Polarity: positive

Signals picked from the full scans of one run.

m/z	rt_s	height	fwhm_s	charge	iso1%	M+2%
112.520	717	1.9e1	3	-	-	-
468.398	718	5.2e1	7	-	-	-
411.360	718	2.9e1	6	-	-	-
155.001	718	2.1e1	4	-	-	-
130.967	718	1.6e1	3	-	-	-
358.285	718	3.5e1	6	-	-	-
102.096	718	1.1e1	6	-	-	-
397.347	719	3.3e1	13	-	-	-
416.327	719	1.3e1	7	-	-	-
110.023	720	3.1e1	13	-	-	-
434.248	720	1.8e1	6	-	-	-
508.309	720	8.1e0	4	-	-	-
580.301	720	2.1e1	5	-	-	-
141.001	720	1.9e1	12	-	-	-
393.334	721	3.9e1	13	-	-	-
507.290	721	2.6e1	5	-	-	-
456.312	721	1.5e1	4	-	-	-
486.159	721	1.2e1	4	-	-	-
186.986	721	1.7e1	4	-	-	-
128.961	721	1.5e1	7	-	-	-
416.236	721	1.2e1	5	-	-	-
277.191	722	5.5e1	5	-	-	-
579.299	722	5.3e1	6	-	-	-
394.363	722	2.5e1	7	-	-	-
223.994	722	1.2e1	4	-	-	-
528.427	723	5.2e1	9	-	-	-
459.344	723	3.8e1	9	-	-	-
416.315	724	1.7e1	5	-	-	-
276.638	724	1.0e1	5	-	-	-
460.333	724	9.1e0	7	-	-	-
393.322	724	2.8e1	4	-	-	-
115.967	724	2.3e1	6	-	-	-
597.305	725	1.6e1	4	-	-	-
598.289	725	1.6e1	6	-	-	-
201.016	725	1.0e1	7	-	-	-
446.318	725	1.9e1	5	-	-	-
113.967	726	3.4e1	7	-	-	-
184.987	726	2.7e1	3	-	-	-
322.305	726	2.4e1	12	-	-	-
579.309	726	5.4e1	5	-	-	-
110.020	726	2.4e1	5	-	-	-
576.429	727	1.7e1	11	-	-	-
241.889	727	1.5e1	6	-	-	-
117.967	727	1.3e1	8	-	-	-
502.361	727	8.1e0	5	-	-	-
349.307	727	4.8e1	14	-	-	-
243.893	727	1.0e1	6	-	-	-
314.277	727	9.1e0	4	-	-	-
115.971	728	2.6e1	9	-	-	-
137.971	728	1.1e1	5	-	-	-
340.359	728	1.4e1	4	-	-	-
405.267	728	1.2e1	6	-	-	-
428.336	728	9.1e0	4	-	-	-
520.324	728	8.1e0	5	-	-	-
394.358	729	3.0e1	6	-	-	-
349.302	729	5.5e1	8	-	-	-
291.261	729	4.3e1	5	-	-	-
402.300	729	3.6e1	6	-	-	-
468.396	729	3.2e1	6	1	38	-
261.235	729	2.5e1	7	-	-	-
488.365	729	2.3e1	7	-	-	-
223.996	729	1.4e1	4	-	-	-
414.333	729	1.0e1	5	-	-	-
371.287	730	5.4e1	11	-	-	-
165.993	730	2.0e1	6	-	-	-
350.311	730	1.9e1	5	-	-	-
524.367	730	3.6e1	3	-	-	-
485.412	730	2.2e1	3	-	-	-
518.337	730	1.4e1	7	-	-	-
620.439	730	8.9e0	6	-	-	-
336.301	731	5.1e1	6	-	-	-
184.989	731	3.9e1	4	-	-	-
313.248	731	3.7e1	5	-	-	-
327.264	731	2.6e1	11	-	-	-
381.344	731	2.1e1	5	-	-	-
101.073	731	1.5e1	5	-	-	-
516.392	731	8.1e0	4	-	-	-
438.374	732	1.4e1	4	-	-	-
434.252	732	1.1e1	5	-	-	-
139.994	733	4.2e1	29	-	-	-
130.970	733	1.3e1	7	-	-	-
144.984	733	1.1e1	6	-	-	-
305.278	733	1.2e1	5	-	-	-
158.970	734	3.1e1	16	-	-	-
394.363	734	2.2e1	5	-	-	-
138.988	734	8.1e0	5	-	-	-
455.306	734	4.5e1	5	-	-	-
111.524	734	3.3e1	14	-	-	-
141.001	734	2.5e1	6	-	-	-
100.015	734	1.4e1	8	-	-	-
243.897	734	1.3e1	2	-	-	-
371.291	735	4.4e1	8	-	-	-
327.256	735	2.1e1	7	-	-	-
537.338	735	9.1e0	4	-	-	-
113.970	736	3.7e1	11	-	-	-
493.321	736	1.2e1	8	-	-	-
262.151	736	1.1e1	3	-	-	-
579.296	737	5.0e1	7	-	-	-
114.022	737	9.1e0	5	-	-	-
524.389	737	1.8e1	6	-	-	-
